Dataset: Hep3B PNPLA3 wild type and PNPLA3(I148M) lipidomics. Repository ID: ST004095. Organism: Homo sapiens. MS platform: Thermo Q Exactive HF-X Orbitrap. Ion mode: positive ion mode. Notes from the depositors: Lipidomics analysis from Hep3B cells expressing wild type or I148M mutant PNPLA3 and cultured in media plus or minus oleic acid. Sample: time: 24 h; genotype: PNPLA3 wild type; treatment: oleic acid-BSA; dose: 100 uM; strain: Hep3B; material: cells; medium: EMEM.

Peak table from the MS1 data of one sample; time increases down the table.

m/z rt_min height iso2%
737.358 9.87 7.4e5 -
821.530 9.87 7.0e5 -
730.179 9.87 5.9e5 -
684.297 9.87 5.7e5 -
722.504 9.87 5.6e5 -
1787.116 9.88 4.5e6 61
923.496 9.88 1.5e6 -
742.537 9.88 1.5e6 -
214.472 9.88 1.1e6 -
1793.076 9.88 8.2e5 -
894.702 9.88 6.9e5 -
809.681 9.88 6.2e5 -
907.530 9.90 7.2e6 15
1770.086 9.90 1.1e6 92
603.292 9.90 5.4e5 -
721.502 9.91 1.4e6 -
214.475 9.91 8.4e5 -
581.308 9.91 5.9e5 -
1619.037 9.92 1.0e6 -
1669.053 9.92 8.3e5 59
826.594 9.92 6.5e5 -
792.553 9.96 7.0e6 19
599.503 9.96 3.1e6 -
282.279 9.96 7.5e5 -
651.534 9.97 2.5e6 18
806.496 9.97 1.8e6 -
911.565 9.97 1.1e6 -
756.475 9.97 1.1e6 -
743.481 9.97 6.6e5 -
246.101 9.97 6.5e5 -
928.591 9.99 4.3e6 18
719.571 9.99 2.6e6 -
720.495 9.99 1.4e6 -
536.503 9.99 9.3e5 -
814.535 9.99 6.1e5 -
714.505 10.03 5.3e6 -
778.535 10.05 6.9e6 -
738.530 10.05 2.3e6 -
878.575 10.06 4.5e6 17
601.518 10.06 3.9e6 -
769.498 10.06 1.0e6 -
854.493 10.06 7.5e5 -
848.475 10.06 7.4e5 -
794.507 10.06 6.2e5 -
750.508 10.08 4.2e6 -
832.510 10.08 3.5e6 -
861.547 10.08 1.5e6 -
704.577 10.08 1.4e6 -
1620.048 10.08 1.1e6 53
722.570 10.08 1.0e6 -
1544.018 10.08 6.3e5 -
1570.034 10.08 5.8e5 -
818.569 10.09 5.1e6 15
715.574 10.09 4.5e6 -
764.547 10.09 2.8e6 -
747.517 10.09 2.0e6 -
717.582 10.09 6.0e5 -
774.221 10.11 1.9e6 -
463.331 10.11 1.6e6 -
1590.073 10.11 1.2e6 46
788.548 10.11 9.5e5 -
803.037 10.11 8.7e5 -
780.686 10.11 8.7e5 -
822.526 10.11 8.2e5 -
1510.083 10.11 7.2e5 52
824.591 10.12 3.2e6 -
702.535 10.12 1.1e6 -
787.981 10.12 9.8e5 -
781.665 10.12 6.9e5 -
1537.103 10.12 6.5e5 -
786.561 10.12 6.4e5 -
870.522 10.12 6.3e5 -
780.167 10.12 5.8e5 -
818.508 10.14 4.0e6 23
1560.101 10.14 2.4e6 -
835.588 10.14 2.0e6 -
716.580 10.14 1.9e6 -
799.530 10.14 6.2e5 -
882.599 10.15 1.6e6 -
214.474 10.15 1.2e6 -
791.542 10.15 8.9e5 -
1834.199 10.15 5.5e5 -
836.544 10.16 6.0e6 20
1041.703 10.16 3.6e6 26
780.638 10.16 3.3e6 -
1006.668 10.16 2.1e6 -
775.210 10.16 1.1e6 -
780.421 10.16 9.4e5 -
1046.659 10.18 3.3e6 22
780.486 10.18 2.8e6 -
1562.109 10.18 1.1e6 -
520.508 10.20 1.9e6 -
1587.119 10.20 1.8e6 -
816.045 10.20 8.2e5 -
1536.100 10.20 7.0e5 -
814.560 10.21 3.7e6 15
844.526 10.21 2.3e6 -
577.510 10.21 1.0e6 -
776.521 10.22 4.8e6 -
409.753 10.22 6.0e5 -
1586.114 10.24 1.8e6 -
1529.069 10.24 6.1e5 -
201.644 10.24 5.8e5 -
806.985 10.24 5.5e5 -
1518.051 10.25 1.7e6 -
850.604 10.25 1.4e6 -
790.533 10.25 1.2e6 -
1588.125 10.25 1.0e6 -
748.516 10.25 8.0e5 -
201.638 10.25 6.1e5 -
786.530 10.27 8.1e6 -
570.547 10.27 5.3e6 10
847.602 10.27 4.4e6 -
1544.069 10.27 3.0e6 68
389.305 10.27 1.9e6 -
1476.005 10.27 1.9e6 49
824.543 10.27 1.6e6 -
665.531 10.27 1.3e6 -
524.503 10.27 1.1e6 -
1612.131 10.27 8.6e5 79
1566.060 10.27 7.4e5 -
831.579 10.27 7.0e5 -
823.548 10.27 6.8e5 -
597.488 10.29 6.7e6 -
842.589 10.29 4.5e6 -
840.575 10.29 1.8e6 -
760.483 10.29 1.6e6 -
385.273 10.29 1.6e6 -
884.607 10.29 1.5e6 -
799.919 10.29 1.4e6 -
813.302 10.29 1.4e6 -
800.909 10.29 8.5e5 -
846.529 10.29 8.2e5 -
814.320 10.29 7.6e5 -
732.678 10.29 7.4e5 -
844.609 10.29 6.8e5 -
1549.034 10.29 6.1e5 -
825.558 10.30 1.2e6 -
341.305 10.30 9.2e5 -
864.627 10.30 8.4e5 -
866.589 10.31 2.8e6 -
1502.020 10.31 2.4e6 54
806.639 10.31 1.6e6 -
367.320 10.31 1.3e6 -
752.557 10.31 9.2e5 -
849.562 10.31 7.1e5 -
761.584 10.33 5.6e5 -
664.527 10.34 3.0e6 -
707.605 10.34 2.8e6 -
1570.084 10.34 2.4e6 -
708.553 10.34 1.2e6 -
731.685 10.34 6.6e5 -
878.575 10.36 3.0e6 -
861.547 10.36 1.0e6 -
1521.072 10.36 9.5e5 -
727.670 10.36 9.4e5 -
1550.030 10.36 5.9e5 73
771.751 10.36 5.6e5 -
702.651 10.37 6.8e6 -
749.532 10.37 6.7e6 -
786.500 10.37 5.3e6 21
771.515 10.37 1.5e6 -
1513.045 10.37 1.5e6 75
770.737 10.37 1.2e6 -
703.548 10.37 7.3e5 -
759.373 10.37 6.6e5 -
1528.037 10.39 6.1e6 59
758.381 10.39 1.2e6 -
1482.051 10.39 1.1e6 55
802.473 10.39 9.1e5 -
1547.080 10.39 8.2e5 -
1495.060 10.39 8.1e5 -
601.518 10.40 5.1e6 -
1561.048 10.40 5.9e5 -
719.503 10.40 5.5e5 -
1539.062 10.42 5.5e6 57
822.527 10.42 3.6e6 -
1649.066 10.42 1.0e6 -
533.473 10.42 7.8e5 -
386.341 10.42 7.5e5 -
688.491 10.42 5.8e5 -
885.548 10.43 4.5e6 -
492.477 10.43 4.1e6 -
510.488 10.43 2.9e6 -
790.560 10.43 2.5e6 -
691.574 10.43 1.7e6 -
1050.693 10.43 1.5e6 -
907.531 10.43 9.7e5 -
384.325 10.43 6.9e5 -
574.446 10.43 6.3e5 -
730.662 10.45 2.0e6 -
785.579 10.45 1.7e6 -
532.470 10.45 1.3e6 -
1677.114 10.45 6.9e5 -
728.674 10.45 6.3e5 -
862.625 10.46 4.2e6 -
726.506 10.46 2.8e6 -
882.601 10.46 1.7e6 -
820.601 10.46 9.9e5 -
773.530 10.46 6.8e5 -
702.507 10.46 6.8e5 -
313.321 10.46 5.5e5 -
708.609 10.48 1.5e6 -
589.519 10.48 8.3e5 -
885.605 10.48 6.1e5 -
887.563 10.49 4.6e6 -
729.661 10.49 4.5e6 -
1555.093 10.49 1.2e6 -
743.676 10.49 7.9e5 -
909.545 10.49 6.9e5 -
369.351 10.49 5.8e5 -
755.557 10.51 4.2e6 -
750.565 10.51 2.9e6 -
1581.110 10.51 1.5e6 64
868.606 10.51 1.5e6 -
1679.128 10.51 1.3e6 -
734.567 10.51 1.3e6 -
928.591 10.51 8.6e5 -
929.594 10.51 8.3e5 -
848.599 10.51 8.2e5 -
1493.078 10.51 7.6e5 -
1506.080 10.51 7.2e5 -
709.691 10.51 6.7e5 -
1572.070 10.52 2.1e6 55
748.511 10.52 1.9e6 -
1531.096 10.52 1.4e6 61
1519.093 10.52 1.4e6 -
790.539 10.52 1.1e6 -
607.390 10.52 5.9e5 -
339.172 10.52 5.8e5 -
724.607 10.52 5.8e5 -
1567.115 10.54 7.6e6 56
265.252 10.54 2.4e6 -
813.497 10.54 2.1e6 -
603.534 10.55 5.7e6 10
758.540 10.55 3.7e6 -
1550.089 10.55 3.1e6 51
739.527 10.55 1.6e6 -
690.540 10.55 1.6e6 -
751.568 10.55 1.2e6 -
1505.080 10.55 1.1e6 -
247.242 10.55 8.1e5 -
1516.068 10.55 8.1e5 -
836.591 10.55 7.4e5 -
613.519 10.56 5.3e6 -
890.575 10.56 5.1e6 -
740.559 10.56 1.2e6 -
746.658 10.56 9.2e5 -
599.503 10.56 6.9e5 -
1500.097 10.58 2.6e6 56
873.550 10.58 1.6e6 -
337.469 10.58 1.0e6 -
341.123 10.58 1.0e6 -
1534.129 10.58 9.6e5 -
916.590 10.61 1.0e6 -
391.777 10.61 1.0e6 -
1485.132 10.62 1.3e6 -
749.515 10.62 1.0e6 -
1444.106 10.62 5.9e5 -
741.528 10.64 5.5e6 -
685.567 10.64 3.8e6 -
1428.124 10.64 3.1e6 40
722.547 10.64 1.5e6 -
1433.105 10.64 1.3e6 -
1065.848 10.64 9.7e5 -
698.151 10.65 7.3e6 -
709.061 10.65 7.1e6 -
668.618 10.65 3.3e6 -
1077.341 10.65 2.0e6 -
1460.122 10.65 1.9e6 -
1467.107 10.65 1.8e6 -
709.583 10.65 1.4e6 -
1074.336 10.65 1.3e6 -
1459.123 10.65 1.1e6 -
728.566 10.65 8.3e5 -
496.419 10.65 6.7e5 -
639.532 10.65 6.2e5 -
742.562 10.67 7.7e6 -
1445.126 10.67 4.7e6 60
699.145 10.67 3.2e6 -
710.075 10.67 3.0e6 -
569.542 10.67 2.9e6 -
703.418 10.67 1.3e6 -
1486.133 10.67 9.8e5 -
346.333 10.67 9.1e5 -
711.090 10.67 7.9e5 -
700.138 10.67 7.7e5 -
563.504 10.68 2.5e6 -
703.689 10.68 2.4e6 -
703.911 10.68 2.1e6 -
723.048 10.68 2.0e6 -
703.440 10.68 1.9e6 -
788.531 10.68 1.5e6 -
672.523 10.68 8.4e5 -
667.614 10.70 5.2e6 -
811.530 10.70 4.5e6 -
376.395 10.70 3.7e6 -
836.544 10.70 2.1e6 -
793.542 10.70 1.2e6 -
1509.137 10.71 4.8e6 64
702.651 10.71 3.8e6 -
776.582 10.71 3.8e6 -
661.529 10.71 3.1e6 -
729.663 10.71 3.0e6 -
558.485 10.71 2.6e6 -
820.587 10.71 2.3e6 -
774.528 10.71 1.3e6 -
365.305 10.71 1.3e6 -
657.591 10.71 8.9e5 -
778.535 10.73 3.2e6 -
745.655 10.73 2.3e6 -
201.890 10.73 5.9e5 -
665.655 10.74 6.1e6 11
1612.131 10.74 5.8e6 61
844.526 10.74 2.6e6 -
799.916 10.74 2.3e6 -
908.616 10.74 1.9e6 -
814.321 10.74 1.4e6 -
850.606 10.74 1.2e6 -
1563.118 10.74 1.1e6 -
1589.134 10.74 9.5e5 -
813.306 10.76 2.3e6 -
800.907 10.76 1.2e6 -
201.644 10.76 9.4e5 -
1409.104 10.77 3.9e6 35
1638.148 10.77 2.0e6 61
201.638 10.77 9.7e5 -
227.070 10.77 9.2e5 -
798.529 10.79 4.0e6 -
723.600 10.79 1.5e6 -
796.506 10.79 9.1e5 -
760.628 10.80 6.1e6 -
818.589 10.80 2.3e6 -
1444.176 10.80 1.8e6 -
594.485 10.80 9.0e5 -
855.570 10.82 5.5e6 -
744.496 10.82 4.9e6 20
701.085 10.82 4.9e6 -
712.055 10.82 4.8e6 -
858.599 10.82 2.4e6 -
702.074 10.82 2.4e6 -
713.072 10.82 2.3e6 -
706.877 10.82 1.7e6 -
706.182 10.82 1.6e6 -
825.611 10.82 1.2e6 -
732.815 10.82 7.1e5 -
707.599 10.83 4.7e6 -
712.545 10.83 2.1e6 -
706.199 10.83 1.5e6 -
706.894 10.83 1.4e6 -
870.541 10.83 9.4e5 -
823.545 10.83 7.8e5 -
722.553 10.84 5.0e6 -
750.575 10.84 1.2e6 -
856.573 10.86 1.9e6 -
706.673 10.86 1.5e6 -
751.572 10.86 1.3e6 -
786.501 10.89 5.9e6 -
1570.082 10.89 1.6e6 -
770.736 10.89 1.5e6 -
683.608 10.89 1.3e6 -
1488.095 10.89 1.3e6 -
702.536 10.89 1.0e6 -
1596.100 10.90 3.5e6 84
771.512 10.90 1.5e6 -
682.560 10.92 5.8e6 -
520.509 10.92 3.2e6 -
824.543 10.92 2.0e6 -
601.518 10.93 1.5e6 -
1435.122 10.93 1.5e6 -
658.509 10.93 1.1e6 -
715.509 10.93 1.1e6 -
540.446 10.93 6.3e5 -
678.508 10.95 9.8e5 -
664.492 10.96 4.7e6 -
214.474 10.96 3.0e6 -
739.595 10.96 1.7e6 -
570.548 10.96 1.4e6 -
523.472 10.98 1.3e6 -
614.483 10.99 1.4e6 -
1622.116 10.99 1.3e6 -
812.516 11.01 5.9e6 -
770.507 11.01 2.2e6 -
1544.063 11.01 1.9e6 -
1917.354 11.01 1.5e6 -
732.906 11.02 2.6e6 -
904.589 11.02 2.5e6 -
882.612 11.02 2.1e6 -
732.675 11.04 3.6e6 -
627.534 11.04 2.3e6 -
628.539 11.04 1.6e6 -
722.509 11.04 1.4e6 -
1548.100 11.05 7.1e6 44
1572.100 11.05 6.0e6 55
678.544 11.05 3.8e6 -
911.565 11.05 3.0e6 -
1467.110 11.07 7.4e6 -
726.791 11.07 6.5e6 -
738.385 11.07 5.9e6 -
727.783 11.07 2.9e6 -
